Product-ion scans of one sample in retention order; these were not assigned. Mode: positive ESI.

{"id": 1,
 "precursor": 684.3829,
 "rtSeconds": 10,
 "productMz": [428.9537,341.1020,355.0487,428.4398,654.6981,666.7639,637.7960,281.0736,207.1230,662.0807,294.9550],
 "RelativeIntensity": [100,25,22,6,5,4,4,4,4,3,2]}

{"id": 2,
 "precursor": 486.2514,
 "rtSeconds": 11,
 "productMz": [467.8387,432.6688,468.9169,477.0647,440.0194,453.8296,476.4435,414.6796,464.2264,432.1218,356.4063,479.8591,426.6865,466.8659,440.8656,327.0432,425.7734,457.7838],
 "RelativeIntensity": [100,35,35,31,20,18,18,17,13,11,10,8,8,8,7,7,7,6]}

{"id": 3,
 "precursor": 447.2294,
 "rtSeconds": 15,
 "productMz": [430.9423,428.8096,429.8186,343.0494,432.3958,388.9867,419.2282,375.1862,391.1652,424.4625,383.2747,397.0430,356.9470,250.2236],
 "RelativeIntensity": [100,55,14,7,4,4,4,4,4,4,3,2,2,2]}

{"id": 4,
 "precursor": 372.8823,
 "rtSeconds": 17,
 "productMz": [355.0590,354.1938,283.2754,232.9012,256.7238,254.7362,315.0410,290.9779,341.1298,313.1830,356.1490,281.1893,327.1919,340.3310,357.1266,299.0475,344.0851,329.1280],
 "RelativeIntensity": [100,96,58,51,49,32,19,16,15,13,13,13,12,10,9,8,8,8]}

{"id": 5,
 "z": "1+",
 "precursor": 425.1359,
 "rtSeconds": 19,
 "productMz": [364.9529,306.9006,266.9282,407.7039,308.2925,393.3229,263.1931,248.9753,290.9083,283.1176,327.0439,323.7610,408.3766,368.8680,406.9329,241.0293,213.1135,274.0045],
 "RelativeIntensity": [100,48,26,26,21,16,15,14,14,14,14,11,10,10,9,8,7,6]}

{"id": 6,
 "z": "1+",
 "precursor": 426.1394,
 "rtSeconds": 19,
 "productMz": [408.3551,232.9816,407.4189,366.1360,307.3793,364.6646,239.1304,380.9676,409.3918,382.3453,368.7362,214.2037,349.1662,393.4552,368.2108,299.2584,369.8357,344.0141],
 "RelativeIntensity": [100,70,46,33,33,26,19,19,17,15,12,11,11,11,10,10,10,9]}

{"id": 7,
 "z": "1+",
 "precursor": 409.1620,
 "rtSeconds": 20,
 "productMz": [391.2230,288.9807,324.9326,362.9399,349.0661,334.9408,266.8804,377.3609,365.3651,400.0598,229.0104,341.0986,374.0512,114.9473,379.7779,156.0467,366.7790,381.1379],
 "RelativeIntensity": [100,77,29,15,14,10,10,7,7,6,6,6,4,4,3,3,3,3]}

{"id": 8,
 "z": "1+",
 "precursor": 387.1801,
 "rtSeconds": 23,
 "productMz": [104.9831,280.9912,126.9060,262.9299,118.9699,265.0225,369.0959,96.9209,145.0004,233.0353,136.9562,245.0793,108.8898,103.0583],
 "RelativeIntensity": [100,29,16,15,10,9,5,5,4,4,3,3,3,2]}

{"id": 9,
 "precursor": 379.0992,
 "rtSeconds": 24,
 "productMz": [361.0564,362.1509,336.3514,319.2137,347.1999,305.2037,248.9412,345.3024,360.2044,250.9622,351.3427,344.1659,332.9265,336.8622,325.0998,234.8655,306.3149,364.7257],
 "RelativeIntensity": [100,72,17,13,13,13,12,10,10,9,8,7,6,5,5,4,4,4]}

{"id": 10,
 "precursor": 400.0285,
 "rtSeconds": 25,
 "productMz": [382.1559,381.3301,363.9720,383.2114,281.3317,355.2754,254.9397,298.1727,319.1024,328.9585,228.0954,273.1830,302.3245,350.8556,228.8515,300.2240,364.6789,194.0335],
 "RelativeIntensity": [100,51,21,17,17,15,12,11,10,7,7,7,6,5,5,5,5,5]}

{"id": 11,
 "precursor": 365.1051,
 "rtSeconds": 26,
 "productMz": [347.1255,202.9637,185.0470,346.2414,348.1710,196.9635,329.2123,349.0536,333.0971,267.1530,355.8485,265.1054,336.3004,308.2835,304.7922,249.1219,157.0942,337.1516],
 "RelativeIntensity": [100,76,72,62,25,25,18,17,15,9,8,7,7,6,6,5,5,5]}

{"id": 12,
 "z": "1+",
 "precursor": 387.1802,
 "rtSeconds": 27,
 "productMz": [104.9629,280.9626,126.9296,262.9217,118.9307,265.0133,144.9039,96.9464,232.9668,369.1759,245.0301,136.9573,103.0230,108.8901],
 "RelativeIntensity": [100,31,19,16,10,9,5,5,4,4,3,3,3,3]}

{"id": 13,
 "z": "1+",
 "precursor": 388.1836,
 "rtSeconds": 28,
 "productMz": [104.9657,105.9817,281.9758,126.9261,280.9599,263.9572,266.0296,262.9661,118.9938,370.0959,128.0356,96.9110,234.0689,119.9358,144.9973,265.0205,137.0020,103.0066],
 "RelativeIntensity": [100,61,31,21,16,14,9,9,9,8,7,6,5,5,4,4,3,3]}

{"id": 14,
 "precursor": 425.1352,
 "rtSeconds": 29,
 "productMz": [407.1590,408.2123,390.7239,406.2203,392.9045,388.8550,402.9760,257.0447,367.0563,305.0748,282.9184,381.0991,365.0133,410.7707,381.9603,323.1414,363.4119,270.9497],
 "RelativeIntensity": [100,49,23,21,17,13,12,11,11,10,9,8,8,6,6,5,5,4]}

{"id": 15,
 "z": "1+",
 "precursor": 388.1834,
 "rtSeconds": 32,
 "productMz": [104.9642,105.9744,281.9885,126.9094,264.0298,280.9526,119.0595,262.9504,266.0205,370.0742,127.9373,265.0344,96.9180,233.9019,119.9658,108.9274,245.9514,145.0021],
 "RelativeIntensity": [100,56,31,19,16,16,10,8,8,8,8,7,5,4,4,4,4,4]}

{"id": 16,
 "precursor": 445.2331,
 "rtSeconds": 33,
 "productMz": [428.9364,427.0432,274.8242,341.0988,428.1390],
 "RelativeIntensity": [100,21,13,9,3]}

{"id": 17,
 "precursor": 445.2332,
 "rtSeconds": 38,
 "productMz": [428.9185,274.8680,427.0647,341.0576,426.5164],
 "RelativeIntensity": [100,26,20,8,3]}

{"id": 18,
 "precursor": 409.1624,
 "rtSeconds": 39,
 "productMz": [391.1939,363.0807,353.2314,271.1346,377.1826,372.8208,395.4048,345.0458,373.4007,124.8518,349.2289,280.1818,253.1818,238.9091,325.1818,207.0909,246.1818,145.0909],
 "RelativeIntensity": [100,25,15,12,12,12,8,8,7,7,6,3,3,3,3,3,3,3]}

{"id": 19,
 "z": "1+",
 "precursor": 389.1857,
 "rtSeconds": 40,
 "productMz": [104.9645,106.0165,283.0196,370.9486,126.9731,281.9807,264.9262,107.0837,128.0819,119.9791,266.0773,119.0419,267.1504,281.0933,129.1007,247.2031,235.0206,372.3947],
 "RelativeIntensity": [100,46,24,20,16,15,12,9,8,8,7,6,4,3,3,2,2,2]}

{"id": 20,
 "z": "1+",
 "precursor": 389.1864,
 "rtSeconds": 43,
 "productMz": [104.9737,105.9652,283.0857,371.1575,126.9380,281.9944,265.0420,107.0774,263.9379,127.9404,267.0996,266.0756,119.0479,129.0748,247.0533,97.0152,145.0762,246.1516],
 "RelativeIntensity": [100,63,35,19,18,16,13,12,10,10,9,9,7,6,5,4,4,4]}

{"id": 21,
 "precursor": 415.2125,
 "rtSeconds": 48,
 "productMz": [118.9814,326.9692,295.0811,340.9984,277.1227,133.0955,127.0460,397.2746,150.8768,117.1498,398.8387],
 "RelativeIntensity": [100,35,17,8,7,6,6,6,3,3,3]}

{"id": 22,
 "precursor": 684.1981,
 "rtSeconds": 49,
 "productMz": [428.9382,341.0665,355.1378,502.9140,221.0221,444.9676,280.9390,666.3627,648.1865],
 "RelativeIntensity": [100,23,18,5,4,3,3,2,2]}

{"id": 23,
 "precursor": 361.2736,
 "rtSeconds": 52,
 "productMz": [269.1322,203.0963,171.0341,343.2437,119.0226,287.1690,131.1031,157.0941,201.2038,117.0419,145.0116,175.1609,159.0966,132.9458,147.0855,199.0641,90.9128,241.2213],
 "RelativeIntensity": [100,59,29,25,22,20,20,16,16,15,14,14,13,13,11,11,11,11]}

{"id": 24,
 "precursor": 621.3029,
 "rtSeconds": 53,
 "productMz": [603.1828,361.2525,604.1760,409.9534,335.0891,225.0054,343.4088,491.1337,451.3075,492.1273],
 "RelativeIntensity": [100,18,10,6,6,3,3,2,2,2]}

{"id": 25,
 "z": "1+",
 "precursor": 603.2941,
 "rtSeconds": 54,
 "productMz": [361.2893,269.2037,287.1641,317.1493,585.4338,584.5395,590.1120,441.2951,446.4639,479.9914,586.0482,511.0528,557.5940,173.2245,371.0405,551.5992,416.4066,155.1356],
 "RelativeIntensity": [100,99,52,50,22,21,10,10,7,5,5,4,4,3,3,3,3,3]}

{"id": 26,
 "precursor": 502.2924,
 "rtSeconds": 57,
 "productMz": [484.1499,361.1714,485.1314,441.2206,459.2961,330.2128,287.2679,269.1915],
 "RelativeIntensity": [100,78,17,9,4,3,2,2]}

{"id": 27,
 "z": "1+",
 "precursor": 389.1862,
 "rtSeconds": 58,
 "productMz": [104.9293,105.9677,283.1172,282.0866,265.0492,371.0011,126.9895,107.0981,263.9697,127.9532,119.1055,267.1364,263.1576,235.0641,266.0519,129.0261,146.0306,247.0949],
 "RelativeIntensity": [100,57,27,23,22,19,19,14,8,7,7,6,6,4,4,4,4,4]}

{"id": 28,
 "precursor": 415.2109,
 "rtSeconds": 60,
 "productMz": [118.9804,327.0166,295.1400,133.0135,276.9168,126.9880,397.2508,341.0978,151.0118,344.8334,279.1426],
 "RelativeIntensity": [100,32,15,10,9,9,6,5,4,3,2]}

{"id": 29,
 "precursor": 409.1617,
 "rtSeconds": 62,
 "productMz": [391.3047,363.2752,392.3775,289.0267,132.9967,400.7816,390.3259,374.1305,240.2400,399.8633,331.6904,229.0511,178.0506,367.0494,290.0000,373.0000,355.7273,318.1818],
 "RelativeIntensity": [100,64,49,41,23,21,15,12,9,9,9,8,8,7,5,5,5,4]}

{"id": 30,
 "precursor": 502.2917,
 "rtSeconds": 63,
 "productMz": [484.1279,361.1997,441.2376,485.3085,287.1827,269.3237,459.2004,198.0488],
 "RelativeIntensity": [100,99,12,10,8,7,5,3]}

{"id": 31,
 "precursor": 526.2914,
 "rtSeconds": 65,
 "productMz": [508.1656,385.2430,509.2487,311.1632,465.3278,293.2892,483.1658],
 "RelativeIntensity": [100,79,21,4,3,3,2]}

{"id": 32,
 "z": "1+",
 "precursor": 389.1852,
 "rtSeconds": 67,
 "productMz": [104.9660,106.0390,283.0466,281.9610,106.9621,127.0048,265.0969,370.9662,128.9118,267.0283,119.0551,266.0687,263.9833,128.0533,281.1071,145.0100,120.0302,97.1218],
 "RelativeIntensity": [100,68,39,20,19,17,16,15,11,10,9,9,9,8,7,6,5,5]}

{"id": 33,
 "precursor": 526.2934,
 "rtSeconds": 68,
 "productMz": [385.2076,508.1382,509.2225,311.2469,465.2421,483.2665,341.3236],
 "RelativeIntensity": [100,66,10,4,3,3,2]}

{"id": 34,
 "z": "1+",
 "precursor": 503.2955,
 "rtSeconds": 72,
 "productMz": [485.1322,362.2274,280.9374,442.1777,415.0986,361.2651,221.0281,288.2607,460.2632,270.2823,341.0302,298.8478,486.3861,443.0137],
 "RelativeIntensity": [100,49,30,11,6,6,4,3,3,3,3,2,2,2]}

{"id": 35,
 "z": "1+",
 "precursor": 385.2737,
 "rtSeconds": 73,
 "productMz": [132.9886,145.0937,215.0290,131.0047,119.0476,159.1456,128.9802,171.0389,91.0408,142.9833,157.0577,105.0440,185.1479,116.9559,169.0844,173.1537,161.1332,147.1028],
 "RelativeIntensity": [100,100,99,97,96,92,91,85,79,78,73,70,68,67,67,62,61,60]}

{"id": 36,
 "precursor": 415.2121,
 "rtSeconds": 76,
 "productMz": [119.0742,326.9452,295.1404,133.1042,341.0114,126.9951,277.1505,397.0480,246.9717,279.2198,151.0437,105.0088,328.0066],
 "RelativeIntensity": [100,44,21,11,8,6,6,4,3,3,2,2,2]}

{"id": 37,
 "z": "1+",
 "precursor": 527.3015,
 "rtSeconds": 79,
 "productMz": [509.1130,386.2195,509.8416,521.7427,510.7486,466.7166,415.5004,192.8717,401.2171,394.7764,485.7756,236.9091,235.2727,202.1818,342.0000],
 "RelativeIntensity": [100,44,36,25,20,16,12,11,11,9,9,6,4,4,4]}

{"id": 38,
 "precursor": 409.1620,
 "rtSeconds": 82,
 "productMz": [289.0988,391.0641,290.1859,372.7055,350.0009,363.4099,377.0528,399.6850,327.1423,258.1818,210.0000,389.7273,129.0000],
 "RelativeIntensity": [100,35,15,12,9,8,6,6,5,3,3,2,2]}

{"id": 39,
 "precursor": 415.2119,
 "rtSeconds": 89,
 "productMz": [119.0068,326.9777,294.9359,341.0219,126.9355,133.0460,277.0590,397.1212,279.1172,105.1308],
 "RelativeIntensity": [100,19,17,9,8,7,6,3,2,2]}

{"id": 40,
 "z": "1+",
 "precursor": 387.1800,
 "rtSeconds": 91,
 "productMz": [104.9667,280.9796,126.9228,262.9487,265.0224,118.9559,144.9061,96.9417,232.9378,245.0649,108.9178,369.0730,103.0576,136.9720],
 "RelativeIntensity": [100,33,18,15,9,9,5,5,4,3,3,3,3,3]}

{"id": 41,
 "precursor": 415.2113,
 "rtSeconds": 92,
 "productMz": [118.9752,326.9352,294.9776,133.1196,126.9323,277.0219,341.0593,397.2827,117.0307,247.0999,96.9663,144.9871],
 "RelativeIntensity": [100,23,15,7,5,4,4,3,2,2,2,2]}

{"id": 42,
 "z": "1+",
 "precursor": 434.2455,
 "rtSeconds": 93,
 "productMz": [389.1411,388.0769,416.2071,392.7448,283.1348,397.8562,105.1422,371.0374,345.9052],
 "RelativeIntensity": [100,26,23,12,6,5,4,4,3]}

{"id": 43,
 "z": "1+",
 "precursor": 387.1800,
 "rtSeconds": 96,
 "productMz": [104.9611,280.9585,126.9314,262.9346,118.9332,265.0233,144.8982,96.8813,233.0280,244.9987,102.9279,136.9792,369.1606,108.9173],
 "RelativeIntensity": [100,30,18,16,10,8,5,5,4,4,3,3,3,3]}

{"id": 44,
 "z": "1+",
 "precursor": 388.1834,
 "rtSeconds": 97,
 "productMz": [105.0522,105.9686,282.0638,281.1140,126.9594,264.0775,266.1190,118.9930,144.9593,265.0731,127.9669,370.1266,263.0032,96.9518,233.0339,120.0427,137.0781,246.1311],
 "RelativeIntensity": [100,60,30,22,20,20,8,8,7,7,7,6,6,6,5,5,5,4]}

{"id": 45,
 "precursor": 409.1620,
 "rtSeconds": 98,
 "productMz": [288.9568,391.0728,363.2111,353.3225,351.0942,367.9029,225.2872,372.8933,377.1399,347.1340,348.1408,348.8648,365.2197,307.0532,364.3132,295.8631,355.0909,215.2727],
 "RelativeIntensity": [100,42,34,24,19,18,12,11,9,7,7,6,6,6,6,6,3,3]}

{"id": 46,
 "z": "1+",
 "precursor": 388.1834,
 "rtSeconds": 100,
 "productMz": [104.9597,105.9871,281.9796,281.0047,264.0465,126.8564,266.1607,370.0852,120.0499,119.0958,145.0747,263.1476,127.9905,96.9578,102.9617,109.0029,234.0151,265.1396],
 "RelativeIntensity": [100,58,38,19,17,15,11,10,9,7,6,6,5,5,3,3,3,2]}

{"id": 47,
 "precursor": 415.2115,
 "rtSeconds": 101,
 "productMz": [119.0018,295.0018,326.8963,277.0880,133.0586,126.9719,397.2035,340.9214,151.0317,247.0483],
 "RelativeIntensity": [100,17,13,6,6,5,3,3,3,3]}

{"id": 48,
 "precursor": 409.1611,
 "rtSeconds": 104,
 "productMz": [288.9957,391.3671,381.1331,363.2831,245.0093,390.4470,224.1237,367.6861,331.2275,366.9546,282.8714,306.9528,321.2267,352.8329],
 "RelativeIntensity": [100,24,20,8,6,5,4,4,4,4,3,3,3,3]}

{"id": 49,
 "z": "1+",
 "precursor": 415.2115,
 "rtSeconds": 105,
 "productMz": [118.9862,295.0153,327.0166,126.9740,132.9526,277.0347,341.0721,397.1949,247.0403,279.2294],
 "RelativeIntensity": [100,13,12,9,8,6,3,3,3,2]}

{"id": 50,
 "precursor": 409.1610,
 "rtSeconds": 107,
 "productMz": [289.1262,390.9622,363.2957,281.0943,364.0279,367.7738,392.4637,351.1261,374.4471,373.7849,332.9600,348.9509,133.0909,341.0000,241.0909,353.2727,304.1818,321.0000],
 "RelativeIntensity": [100,73,34,24,21,16,13,12,11,7,5,5,4,3,3,3,3,3]}

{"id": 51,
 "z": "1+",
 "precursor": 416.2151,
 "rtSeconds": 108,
 "productMz": [118.9964,119.9478,327.9864,296.1715,398.1073,326.8812,133.1119,295.0846,278.0948,126.8475,329.0507,150.9917,134.0074,369.7655,310.2268,380.0909],
 "RelativeIntensity": [100,57,22,15,8,8,6,6,6,6,4,3,2,2,2,2]}

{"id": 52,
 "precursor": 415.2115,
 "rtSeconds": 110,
 "productMz": [118.9999,295.0079,326.9506,126.9914,133.0603,277.0157,341.1214,279.1396,396.9769],
 "RelativeIntensity": [100,14,12,7,7,4,3,3,2]}

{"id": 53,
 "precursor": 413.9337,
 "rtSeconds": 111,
 "productMz": [301.1677,353.9220,369.9595,372.7949,396.0466,395.4120,302.1935,368.8544,285.1389,338.2395,128.8583,355.2249,171.1349,105.0434,371.4546,313.1818,268.2727,189.1818],
 "RelativeIntensity": [100,16,15,15,14,14,13,10,9,9,9,8,7,6,4,4,4,3]}

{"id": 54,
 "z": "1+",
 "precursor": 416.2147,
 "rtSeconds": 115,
 "productMz": [118.9851,119.9955,296.0623,327.9318,278.1402,398.1911,126.9790,133.0448,295.1041,327.0076,134.1528,128.0502,151.1526,117.0732,396.7492,342.0532,329.0614,144.9198],
 "RelativeIntensity": [100,56,12,11,8,7,7,6,6,4,3,3,3,3,3,2,2,2]}

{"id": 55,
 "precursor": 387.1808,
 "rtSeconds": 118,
 "productMz": [105.0387,281.0757,126.9600,118.9691,369.2370,265.0919,263.0263,327.0467,345.9821,145.0481,103.0010,331.1496,97.0219,329.2294,369.9937,233.1023,350.8693,137.1375],
 "RelativeIntensity": [100,31,17,17,16,14,11,9,9,7,5,5,5,4,3,3,3,2]}

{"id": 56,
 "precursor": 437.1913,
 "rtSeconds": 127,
 "productMz": [419.1354,303.1393,420.1397,391.1813,402.4281,304.0529,379.0056,385.1899,223.1736,392.2265,395.6817,392.9091,270.8182,400.8182,403.4546,260.8182],
 "RelativeIntensity": [100,95,22,19,17,16,11,10,9,6,5,2,2,2,2,2]}

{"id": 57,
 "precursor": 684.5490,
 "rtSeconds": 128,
 "productMz": [428.9638,341.0532,355.0929,267.0563,666.9375,543.0065,430.1955],
 "RelativeIntensity": [100,16,11,7,4,2,2]}

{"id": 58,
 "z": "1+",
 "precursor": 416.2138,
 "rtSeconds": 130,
 "productMz": [119.0162,119.9650,295.0096,328.0041,296.0369,133.0726,398.1106,127.0324,134.0476,151.0314,278.0221,276.8932,327.1136,342.1521,127.9069],
 "RelativeIntensity": [100,62,11,10,9,8,7,6,4,4,4,3,3,2,2]}

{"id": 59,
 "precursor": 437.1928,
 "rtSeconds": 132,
 "productMz": [303.0980,419.2037,402.3403,420.4289,391.9683,380.1623,400.8055,409.1928,419.7544,198.9096,390.8564,428.7644,367.3986,368.8577],
 "RelativeIntensity": [100,40,16,15,10,8,7,6,5,5,5,4,3,3]}

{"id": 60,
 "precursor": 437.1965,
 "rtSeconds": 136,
 "productMz": [303.0505,419.2444,420.2943,418.4325,391.3784,402.3535,304.1835,390.8162,381.0459,377.1335,377.9131,310.8574,409.3257,400.7651,384.3177,177.0485],
 "RelativeIntensity": [100,42,22,11,8,6,5,5,4,4,4,3,3,2,2,2]}

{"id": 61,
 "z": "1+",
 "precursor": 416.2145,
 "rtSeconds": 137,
 "productMz": [119.0002,120.0628,296.0554,327.9565,295.1333,133.0573,127.0492,326.9939,133.9890,278.0376,280.0796,398.1411,128.0035,252.1547,248.1159,117.0490,151.1320],
 "RelativeIntensity": [100,56,14,9,8,8,6,5,5,5,5,3,3,3,3,2,2]}

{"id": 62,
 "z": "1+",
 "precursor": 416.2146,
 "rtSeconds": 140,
 "productMz": [118.9966,119.9766,296.0830,327.9136,295.1429,133.0922,398.2473,134.0144,126.9427,326.8897,370.0359,278.1031,280.1151,277.1021,370.9384],
 "RelativeIntensity": [100,47,13,11,8,6,5,5,5,5,4,3,2,2,2]}

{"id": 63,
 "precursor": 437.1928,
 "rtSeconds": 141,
 "productMz": [303.1655,419.1694,420.3622,391.1611,402.4433,418.3618,304.0834,428.9014,369.3225,289.1642,378.2268,379.0550,396.2252,352.9640,271.0437,392.9580,407.2248],
 "RelativeIntensity": [100,52,26,16,10,8,5,5,4,4,3,3,2,2,2,2,2]}

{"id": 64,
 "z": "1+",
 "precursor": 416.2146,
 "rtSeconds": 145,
 "productMz": [118.9963,119.9679,296.0379,327.9578,127.0178,295.1156,278.0153,398.1253,132.8845,280.2103,277.1133,128.0685,329.1069,151.0587,133.9819,252.2680,342.0379],
 "RelativeIntensity": [100,71,16,13,8,7,5,5,4,4,4,3,3,3,3,2,2]}

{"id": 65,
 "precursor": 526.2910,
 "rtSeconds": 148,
 "productMz": [508.1100,385.2416,509.2729,293.2266,465.3181,311.1813,227.0904,481.3146,518.7286,311.9573],
 "RelativeIntensity": [100,58,28,6,6,5,3,3,3,2]}

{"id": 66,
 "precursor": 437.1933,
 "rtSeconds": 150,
 "productMz": [303.0378,419.4387,402.2726,420.2946,390.7304,391.4413,418.7206,265.2684,384.3648,392.0797,203.9462,344.9571,346.9424,197.2316],
 "RelativeIntensity": [100,47,20,11,7,6,6,5,4,4,4,3,3,2]}

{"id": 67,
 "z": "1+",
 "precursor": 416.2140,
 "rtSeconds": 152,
 "productMz": [119.0644,120.0027,327.9561,398.0773,342.0818,296.0990,127.0050,133.0715,295.1411,278.0910,128.0301,134.0942,327.0151,329.2248,372.2313,279.1379,247.1050],
 "RelativeIntensity": [100,69,26,10,8,8,8,7,7,6,6,5,5,5,5,4,3]}

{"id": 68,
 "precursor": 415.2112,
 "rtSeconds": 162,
 "productMz": [118.9795,327.0473,295.0912,133.0329,397.3694,277.1236,127.0258,340.9040,173.0237,396.7064,357.2281,328.1007],
 "RelativeIntensity": [100,28,17,9,8,7,7,6,5,3,2,2]}

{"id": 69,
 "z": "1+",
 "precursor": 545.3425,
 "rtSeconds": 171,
 "productMz": [527.2733,183.9816,185.0851],
 "RelativeIntensity": [100,56,16]}

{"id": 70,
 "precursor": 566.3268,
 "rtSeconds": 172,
 "productMz": [548.2836,507.2024,184.0912],
 "RelativeIntensity": [100,42,24]}

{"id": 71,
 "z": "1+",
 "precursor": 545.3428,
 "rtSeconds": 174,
 "productMz": [527.2905,183.9915,185.0516],
 "RelativeIntensity": [100,59,17]}

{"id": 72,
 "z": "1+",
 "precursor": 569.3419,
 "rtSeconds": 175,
 "productMz": [551.2823,183.9836,184.9814,551.8597],
 "RelativeIntensity": [100,48,13,2]}

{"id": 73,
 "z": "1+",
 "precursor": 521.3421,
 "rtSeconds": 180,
 "productMz": [503.2642,183.9597,184.9861,504.9326],
 "RelativeIntensity": [100,81,15,4]}

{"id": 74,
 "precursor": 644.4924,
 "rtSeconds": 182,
 "productMz": [459.2688,627.2245,626.5035,177.1215,625.7958,597.9616,599.0424,441.2258,300.9731,601.2039,353.2343,642.5889],
 "RelativeIntensity": [100,98,15,12,11,7,6,4,4,3,3,2]}

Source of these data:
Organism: Mus musculus
Instrument: LTQ-FT Thermo Scientific
Run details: method: TG positive mode LC-MS, LTQ ion trap; treatment: fed high-fat diet; genotype: wild type; material: hepatocyte lipid droplets
Study: MetaboLights MTBLS26 - GNPS Lipidomic analysis of lipid droplets from murine hepatocytes reveals distinct signatures for nutritional stress.
